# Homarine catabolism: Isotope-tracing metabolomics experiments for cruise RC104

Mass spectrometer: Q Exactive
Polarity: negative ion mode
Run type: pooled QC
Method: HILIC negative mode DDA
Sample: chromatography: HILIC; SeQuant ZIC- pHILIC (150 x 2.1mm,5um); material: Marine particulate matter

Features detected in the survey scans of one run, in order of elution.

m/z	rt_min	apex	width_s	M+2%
140.918	8.46	2.9e6	59	103
296.686	8.46	2.0e5	5	-
222.764	8.46	2.0e5	58	-
294.688	8.46	1.7e5	10	-
180.841	8.46	1.5e5	47	-
262.738	8.48	1.2e5	12	-
178.843	8.54	1.7e5	40	-
61.115	8.54	1.5e5	10	-
214.081	8.54	1.4e5	25	-
61.017	8.54	1.2e5	7	-
61.987	8.60	1.5e6	8	-
61.000	8.63	2.0e5	25	-
61.001	8.71	1.6e5	14	-
61.987	8.73	1.5e6	15	-
155.001	8.73	9.0e5	11	-
303.681	8.73	3.6e5	55	-
304.680	8.73	1.5e5	58	-
61.017	8.75	1.9e5	6	-
214.081	8.75	1.6e5	8	-
301.683	8.77	2.7e5	55	-
83.024	8.81	2.3e5	8	-
61.115	8.81	1.4e5	21	-
182.824	8.85	4.8e5	74	-
150.041	8.85	3.0e5	17	-
299.685	8.94	9.8e4	55	-
61.987	8.95	1.4e6	9	-
302.682	8.95	1.2e5	58	-
305.679	8.97	1.8e5	55	-
224.762	8.99	1.3e5	58	-
306.678	8.99	1.2e5	57	-
106.040	9.01	1.1e6	6	-
107.035	9.01	2.4e5	5	-
180.826	9.01	2.2e5	74	-
109.039	9.01	2.1e5	7	-
184.822	9.01	2.1e5	74	-
132.056	9.01	1.4e5	6	-
91.029	9.01	1.2e5	8	-
61.987	9.12	1.4e6	14	-
90.970	9.12	4.3e5	97	-
76.990	9.12	1.1e5	75	-
61.017	9.12	1.1e5	13	-
61.017	9.14	1.2e5	11	-
214.080	9.16	1.6e5	12	-
74.992	9.18	7.5e5	82	-
214.081	9.20	1.2e5	14	-
212.094	9.20	1.1e5	29	-
178.814	9.26	1.1e5	25	-
61.987	9.30	1.2e6	7	-
209.948	9.32	2.9e5	15	14
182.929	9.36	6.1e5	28	-
145.051	9.36	9.7e4	9	-
106.040	9.39	1.2e6	9	-
107.035	9.39	2.3e5	17	-
132.056	9.39	1.9e5	9	-
61.001	9.39	1.4e5	14	-
197.807	9.39	1.3e5	41	-
184.926	9.41	2.5e5	27	-
195.810	9.41	1.1e5	34	-
61.017	9.41	1.0e5	8	-
201.858	9.41	9.8e4	20	-
214.080	9.43	1.1e5	15	-
134.893	9.50	2.4e5	61	-
114.055	9.52	1.2e5	19	-
61.017	9.52	1.2e5	12	-
218.788	9.52	1.0e5	21	77
83.024	9.54	3.3e5	7	-
109.039	9.54	1.7e5	23	-
174.838	9.59	3.3e5	23	60
136.876	9.61	1.2e5	43	-
61.000	9.63	1.4e5	8	-
94.924	9.65	3.4e5	15	-
172.841	9.65	2.7e5	23	-
61.987	9.68	1.4e6	15	-
61.017	9.68	1.5e5	8	-
61.115	9.68	1.0e5	15	-
61.001	9.79	1.3e5	8	-
61.987	9.81	1.6e6	8	-
152.995	9.81	4.3e5	54	-
138.874	9.81	1.0e5	16	-
145.051	9.83	1.2e5	6	-
94.924	9.88	5.1e5	14	-
61.017	9.88	1.1e5	8	-
94.924	9.99	5.9e5	6	-
155.001	10.01	1.1e6	77	-
61.000	10.09	1.2e5	16	-
94.924	10.15	6.3e5	53	-
107.035	10.18	1.4e5	8	-
106.040	10.20	9.3e5	8	-
92.927	10.20	9.1e5	90	-
61.987	10.26	4.8e6	19	-
154.017	10.26	3.4e5	20	-
248.051	10.26	1.9e5	66	-
74.939	10.28	1.8e5	15	-
89.968	10.30	1.6e5	39	-
127.050	10.32	1.7e5	16	-
140.975	10.32	1.7e5	32	-
107.035	10.34	1.0e5	6	-
70.945	10.36	1.2e6	56	-
74.939	10.36	1.9e5	48	-
87.971	10.38	2.4e5	37	-
142.972	10.41	1.6e5	33	-
72.942	10.43	9.7e5	59	-
96.921	10.49	9.9e4	27	-
289.069	10.60	6.9e5	17	29
126.902	10.60	2.0e5	43	-
106.040	10.64	8.4e5	25	-
253.093	10.64	1.3e5	17	-
107.035	10.64	1.2e5	18	-
132.055	10.64	9.8e4	15	-
217.048	10.66	1.2e5	17	-
88.003	10.68	1.5e5	79	-
167.012	10.72	1.6e5	66	-
144.869	10.78	2.8e5	68	-
146.866	10.78	2.6e5	70	-
61.987	10.80	7.1e6	64	-
61.001	10.86	1.3e5	7	-
154.017	10.88	3.5e5	43	-
98.965	10.92	6.5e6	86	-
245.043	10.92	5.3e5	40	-
117.018	10.92	1.4e5	64	-
110.925	10.94	1.4e6	85	-
94.924	10.94	5.3e5	22	-
61.001	10.94	1.3e5	20	-
112.922	10.96	1.0e6	79	-
135.029	10.96	2.7e5	60	-
126.902	10.96	2.5e5	42	-
156.911	10.96	1.8e5	56	-
96.968	11.00	1.7e7	86	-
158.908	11.00	1.3e5	58	-
188.879	11.04	1.1e5	34	-
155.910	11.06	1.7e6	57	-
157.907	11.06	1.3e6	58	-
134.882	11.06	4.0e5	69	-
159.904	11.06	2.9e5	49	10
128.891	11.08	5.9e6	85	-
130.888	11.10	6.7e6	85	41
114.919	11.10	1.6e5	81	-
61.001	11.10	1.3e5	19	-
108.936	11.13	1.7e5	30	-
98.973	11.13	1.2e5	56	-
97.972	11.16	1.9e5	79	-
111.926	11.16	1.7e5	74	-
132.056	11.16	1.1e5	13	-
224.811	11.18	1.3e5	17	84
61.017	11.18	1.2e5	8	-
92.959	11.27	8.8e5	41	-
215.032	11.27	3.5e5	24	-
184.926	11.27	1.1e5	35	-
94.956	11.29	2.3e5	41	-
108.936	11.29	2.2e5	13	-
162.841	11.29	1.4e5	20	-
217.029	11.29	1.3e5	23	-
134.865	11.31	1.2e5	76	-
162.838	11.33	6.3e5	16	35
182.929	11.33	2.9e5	36	-
160.841	11.36	6.5e5	13	-
134.864	11.36	1.9e5	56	-
199.804	11.36	1.6e5	8	-
167.836	11.36	1.5e5	50	-
169.833	11.36	1.3e5	22	-
150.949	11.36	1.2e5	16	-
132.867	11.38	3.4e5	124	-
197.807	11.38	3.3e5	10	-
170.832	11.38	3.2e5	12	-
195.810	11.38	2.4e5	10	-
168.835	11.38	1.8e5	12	-
172.829	11.38	1.7e5	10	37
107.035	11.40	1.1e5	19	-
124.006	11.43	9.7e5	11	3
128.031	11.47	1.4e5	12	-
88.039	11.47	1.1e5	24	-
129.018	11.47	1.0e5	21	-
94.979	11.49	4.7e6	50	-
95.979	11.49	2.2e5	34	-
96.976	11.49	1.5e5	15	-
61.001	11.49	1.1e5	5	-
75.993	11.51	3.1e5	31	-
76.969	11.51	2.4e5	31	-
134.959	11.51	1.2e5	28	-
133.984	11.60	1.9e5	174	-
134.981	11.65	1.9e5	174	-
132.983	11.67	7.3e5	174	-
190.974	11.67	1.6e5	40	-
74.992	11.69	2.3e6	182	-
145.061	11.69	1.8e5	19	-
76.990	11.71	3.9e5	181	-
115.002	11.71	2.8e5	31	-
165.018	11.75	2.9e5	34	-
121.028	11.77	1.3e5	37	-
214.081	11.78	1.3e5	27	-
145.049	11.80	1.0e5	25	-
213.071	11.83	1.1e5	179	-
61.000	11.85	1.2e5	19	-
75.993	11.92	2.8e5	10	-
213.074	11.97	1.9e5	198	-
214.081	11.99	1.2e5	14	-
61.001	12.02	1.2e5	12	-
75.993	12.04	2.9e5	87	-
214.048	12.06	2.7e5	18	-
102.055	12.08	3.0e5	23	-
